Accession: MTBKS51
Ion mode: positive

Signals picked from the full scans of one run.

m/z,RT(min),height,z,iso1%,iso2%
601.527,15.35,5.8e1,-,-,-
555.436,15.35,4.7e1,-,-,-
642.475,15.35,3.8e1,-,-,-
594.266,15.35,3.4e1,-,-,-
383.218,15.35,3.4e1,-,-,-
172.984,15.35,3.3e1,-,-,-
440.350,15.36,1.1e2,-,-,-
568.561,15.36,9.7e1,-,-,-
499.498,15.36,5.8e1,-,-,-
633.584,15.36,5.7e1,-,-,-
760.539,15.36,5.0e1,-,-,-
677.657,15.36,3.4e1,-,-,-
636.618,15.36,9.3e1,-,-,-
424.357,15.36,9.1e1,-,-,-
282.278,15.36,6.4e1,-,-,-
688.639,15.36,4.2e1,-,-,-
531.445,15.37,9.3e1,-,-,-
638.625,15.37,8.1e1,-,-,-
527.524,15.37,6.3e1,-,-,-
654.566,15.37,6.0e1,-,-,-
379.294,15.37,5.5e1,-,-,-
435.352,15.37,5.3e1,-,-,-
702.659,15.37,3.4e1,-,-,-
497.466,15.38,1.0e2,-,-,-
485.375,15.38,6.3e1,-,-,-
141.958,15.38,6.0e1,-,-,-
514.420,15.38,5.8e1,-,-,-
643.576,15.38,4.4e1,-,-,-
556.567,15.38,3.5e1,-,-,-
597.589,15.38,3.5e1,-,-,-
273.164,15.38,3.4e1,-,-,-
606.576,15.39,1.4e2,-,-,-
511.488,15.39,1.2e2,-,-,-
554.542,15.39,1.0e2,-,-,-
557.451,15.39,8.2e1,-,-,-
145.956,15.39,7.8e1,-,-,-
401.278,15.39,7.5e1,-,-,-
626.570,15.39,6.7e1,-,-,-
408.351,15.39,6.3e1,-,-,-
672.621,15.39,5.6e1,-,-,-
500.506,15.39,5.4e1,-,-,-
668.594,15.39,4.8e1,-,-,-
486.384,15.39,4.8e1,-,-,-
672.499,15.39,4.7e1,-,-,-
663.442,15.39,3.9e1,-,-,-
728.541,15.39,3.9e1,-,-,-
291.248,15.39,3.7e1,-,-,-
371.101,15.39,3.6e1,-,-,-
444.336,15.39,3.5e1,-,-,-
542.431,15.40,1.3e2,-,-,-
556.456,15.40,1.1e2,-,-,-
632.588,15.40,1.0e2,-,-,-
582.574,15.40,9.5e1,-,-,-
612.526,15.40,9.0e1,-,-,-
567.545,15.40,7.0e1,-,-,-
463.386,15.40,6.4e1,-,-,-
453.774,15.40,4.6e1,-,-,-
698.606,15.40,4.3e1,-,-,-
174.959,15.40,3.4e1,-,-,-
537.502,15.41,1.3e2,-,-,-
622.607,15.41,1.1e2,-,-,-
571.465,15.41,8.4e1,-,-,-
411.348,15.41,7.3e1,-,-,-
499.492,15.41,6.8e1,-,-,-
617.555,15.41,6.5e1,-,-,-
455.421,15.41,6.0e1,-,-,-
426.389,15.41,5.8e1,-,-,-
597.476,15.41,5.2e1,-,-,-
472.475,15.41,4.3e1,-,-,-
610.504,15.41,3.9e1,-,-,-
399.296,15.41,3.9e1,-,-,-
605.555,15.42,7.3e1,-,-,-
435.359,15.42,6.0e1,-,-,-
595.581,15.42,6.0e1,-,-,-
442.428,15.42,5.8e1,-,-,-
443.329,15.42,5.3e1,-,-,-
500.405,15.42,5.0e1,-,-,-
302.900,15.42,4.4e1,-,-,-
156.993,15.42,4.1e1,-,-,-
363.279,15.42,3.9e1,-,-,-
414.395,15.42,3.4e1,-,-,-
586.507,15.42,1.3e2,-,-,-
284.910,15.42,1.0e2,-,-,-
512.400,15.42,9.7e1,-,-,-
607.575,15.42,9.0e1,-,-,-
439.384,15.42,6.0e1,-,-,-
541.426,15.42,5.4e1,-,-,-
647.615,15.42,4.2e1,-,-,-
419.329,15.42,4.1e1,-,-,-
558.484,15.43,1.3e2,-,-,-
410.344,15.43,1.2e2,-,-,-
525.501,15.43,1.2e2,-,-,-
423.343,15.43,8.1e1,-,-,-
422.356,15.43,8.0e1,-,-,-
540.429,15.43,8.0e1,-,-,-
642.554,15.43,7.3e1,-,-,-
451.382,15.43,7.0e1,-,-,-
746.536,15.43,6.4e1,1,63,-
149.026,15.43,5.2e1,-,-,-
425.370,15.43,5.0e1,-,-,-
